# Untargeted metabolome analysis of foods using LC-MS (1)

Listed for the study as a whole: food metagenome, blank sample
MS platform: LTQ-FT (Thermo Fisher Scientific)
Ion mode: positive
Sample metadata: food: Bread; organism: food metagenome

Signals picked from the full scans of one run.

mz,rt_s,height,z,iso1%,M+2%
1360.876,5132,5.3e4,1,76,36
521.355,5134,4.1e4,1,18,91
1426.928,5137,3.3e4,-,-,-
456.301,5139,4.9e4,-,-,-
424.964,5139,2.3e4,-,-,-
973.579,5140,9.0e4,1,47,-
521.356,5140,5.3e4,1,14,-
104.070,5140,3.0e4,-,-,-
613.836,5142,4.5e4,-,-,-
789.209,5142,3.6e4,-,-,-
973.536,5143,5.6e4,1,42,-
1427.931,5143,3.0e4,-,-,-
552.446,5143,3.0e4,-,-,-
394.610,5143,2.7e4,-,-,-
843.093,5145,5.9e4,-,-,-
454.273,5145,5.5e4,-,-,-
1120.604,5145,3.9e4,-,-,-
1124.107,5145,3.7e4,-,-,-
1127.632,5145,3.3e4,-,-,-
104.070,5145,3.3e4,-,-,-
1122.353,5145,2.8e4,-,-,-
394.615,5145,2.6e4,-,-,-
560.756,5145,2.5e4,-,-,-
615.790,5145,2.4e4,-,-,-
673.218,5147,3.3e4,-,-,-
675.748,5147,2.6e4,-,-,-
520.461,5147,2.3e4,-,-,-
677.020,5149,3.2e4,-,-,-
519.210,5149,2.8e4,1,53,-
846.068,5149,2.3e4,1,83,-
1043.692,5150,5.5e4,-,-,-
962.240,5150,4.8e4,-,-,-
520.298,5150,2.3e4,-,-,-
1198.854,5152,5.4e4,-,-,-
104.070,5152,4.0e4,-,-,-
424.976,5152,2.3e4,-,-,-
394.621,5152,2.3e4,-,-,-
789.221,5153,4.2e4,-,-,-
552.463,5153,3.7e4,-,-,-
520.462,5153,2.7e4,-,-,-
